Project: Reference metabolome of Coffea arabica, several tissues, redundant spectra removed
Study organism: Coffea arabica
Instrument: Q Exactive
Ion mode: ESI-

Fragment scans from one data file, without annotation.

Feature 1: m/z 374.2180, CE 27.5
217.003 / 3
63.993 / 1
61.988 / 100
59.014 / 4

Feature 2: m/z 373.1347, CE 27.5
192.059 / 4
191.056 / 100
127.040 / 2
93.035 / 3
87.009 / 1
85.029 / 7
59.014 / 1

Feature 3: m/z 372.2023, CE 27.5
61.988 / 100

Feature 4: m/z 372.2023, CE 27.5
154.907 / 1
83.014 / 4
61.988 / 100
59.014 / 6

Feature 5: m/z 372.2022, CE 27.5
69.403 / 3
61.988 / 100

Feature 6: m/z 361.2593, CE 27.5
282.432 / 1
129.334 / 1
82.207 / 1
71.632 / 1
71.628 / 1
59.014 / 100
50.107 / 1

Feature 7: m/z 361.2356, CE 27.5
361.236 / 22
280.236 / 11
279.232 / 100
59.014 / 18

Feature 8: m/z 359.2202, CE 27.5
359.220 / 23
278.220 / 13
277.217 / 100
59.014 / 21

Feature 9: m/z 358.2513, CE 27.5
346.158 / 45
297.364 / 45
234.984 / 44
89.024 / 52
84.030 / 42
61.988 / 89
59.014 / 100
56.087 / 55

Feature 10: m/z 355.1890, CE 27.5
286.986 / 34
241.226 / 37
229.108 / 53
209.119 / 59
193.061 / 31
192.060 / 31
191.056 / 50
185.119 / 41
125.097 / 40
96.960 / 38
59.014 / 100

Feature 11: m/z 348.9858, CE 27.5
207.975 / 6
206.974 / 76
205.997 / 4
205.001 / 3
204.000 / 1
162.985 / 2
61.988 / 100

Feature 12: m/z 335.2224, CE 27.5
335.222 / 100
163.966 / 1
69.353 / 1

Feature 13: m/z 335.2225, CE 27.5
335.223 / 100

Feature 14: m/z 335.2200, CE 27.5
335.220 / 85
254.219 / 8
253.217 / 100
104.866 / 3
99.006 / 16
96.960 / 5
76.035 / 3
75.081 / 3
69.029 / 4
60.917 / 3
59.014 / 61
58.016 / 3

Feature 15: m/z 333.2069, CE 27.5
333.207 / 100
59.014 / 1

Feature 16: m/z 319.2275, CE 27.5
319.227 / 100
69.883 / 1

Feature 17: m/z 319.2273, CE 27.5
319.227 / 100
190.124 / 1

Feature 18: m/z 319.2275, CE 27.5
319.227 / 100

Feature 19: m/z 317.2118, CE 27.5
317.212 / 100
303.147 / 2
287.201 / 1
286.717 / 1
284.883 / 1
178.015 / 1
178.000 / 1
71.014 / 1
59.014 / 2

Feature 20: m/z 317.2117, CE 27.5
317.212 / 100
216.077 / 1
98.206 / 2
59.014 / 1

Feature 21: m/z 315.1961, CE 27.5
315.196 / 100
271.206 / 3
269.190 / 2
255.175 / 1

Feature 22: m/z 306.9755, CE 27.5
306.975 / 19
207.975 / 1
206.974 / 20
176.981 / 1
165.965 / 3
165.923 / 1
164.964 / 52
163.987 / 2
162.991 / 1
161.989 / 2
136.968 / 1
121.029 / 1
61.988 / 100
59.014 / 2

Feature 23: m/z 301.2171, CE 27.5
301.217 / 100

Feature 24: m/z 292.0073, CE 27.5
292.008 / 3
192.059 / 4
191.056 / 100
173.045 / 1
127.040 / 2
111.045 / 1
109.029 / 1
93.035 / 4
87.009 / 2
85.029 / 10
78.959 / 1
71.014 / 1
61.988 / 3
59.014 / 1

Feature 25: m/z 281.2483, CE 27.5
281.248 / 100
196.188 / 1

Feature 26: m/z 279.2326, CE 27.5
279.233 / 100

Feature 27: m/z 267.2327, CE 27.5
267.233 / 100
238.982 / 1
222.988 / 1
182.834 / 1
181.838 / 1
176.982 / 1
135.009 / 1
107.014 / 1
98.956 / 1
96.959 / 1
95.014 / 1
92.998 / 1
91.019 / 1
70.104 / 1
65.003 / 1
59.014 / 1

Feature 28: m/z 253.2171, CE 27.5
253.217 / 100
234.623 / 11
119.771 / 11
79.675 / 10
70.751 / 27
59.366 / 9
59.014 / 95
58.207 / 10
54.942 / 10

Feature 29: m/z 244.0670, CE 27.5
61.988 / 100

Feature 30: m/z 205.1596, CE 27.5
205.160 / 100
189.128 / 2
59.014 / 1

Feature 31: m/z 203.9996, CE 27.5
204.000 / 1
61.988 / 100
61.018 / 2
60.017 / 6
59.014 / 14

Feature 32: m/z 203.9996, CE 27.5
204.000 / 1
61.988 / 100
61.018 / 1
60.017 / 5
59.014 / 13

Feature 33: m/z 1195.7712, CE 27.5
682.408 / 1
681.406 / 12
514.361 / 11
513.358 / 100
496.351 / 2
495.348 / 18
483.347 / 1
469.369 / 1
453.337 / 3
415.145 / 10
398.138 / 2
397.135 / 41
305.087 / 1
283.264 / 12
235.082 / 2
125.024 / 2
113.024 / 2
101.024 / 4
89.024 / 2
87.009 / 1

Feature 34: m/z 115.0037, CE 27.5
115.004 / 15
102.282 / 3
71.014 / 100
70.352 / 6
70.348 / 10

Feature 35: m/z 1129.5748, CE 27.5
1129.575 / 25
488.346 / 9
487.342 / 100
469.330 / 1
451.321 / 2
444.354 / 1
443.352 / 10
409.310 / 1
407.332 / 13
391.300 / 9
375.269 / 4

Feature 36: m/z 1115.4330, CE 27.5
666.284 / 12
665.281 / 100
450.150 / 2
449.145 / 20
275.093 / 2
257.081 / 1
191.056 / 19
180.038 / 2
179.035 / 47
173.045 / 6
162.029 / 1
161.024 / 31
160.017 / 2
137.024 / 1
136.048 / 2
135.045 / 84
135.010 / 1
134.037 / 10
133.030 / 14
132.021 / 1
117.035 / 1
113.024 / 1
111.045 / 1
107.050 / 2
101.024 / 1
93.035 / 10
87.009 / 2
85.030 / 2

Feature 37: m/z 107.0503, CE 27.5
107.050 / 100
98.206 / 1
69.300 / 8
69.297 / 2

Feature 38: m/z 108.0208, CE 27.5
108.022 / 100
83.973 / 4
67.030 / 10

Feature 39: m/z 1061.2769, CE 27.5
707.185 / 1
354.090 / 1
353.087 / 35
192.060 / 2
191.056 / 100
179.035 / 2
173.045 / 3
161.024 / 2
135.045 / 1
127.040 / 2
111.045 / 1
93.035 / 3
87.009 / 1
85.029 / 6

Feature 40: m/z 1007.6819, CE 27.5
504.341 / 7
503.337 / 100
485.327 / 2
473.327 / 4
457.333 / 2
441.337 / 2
437.306 / 3
435.290 / 2
425.304 / 1
407.294 / 1
393.316 / 2
391.301 / 7
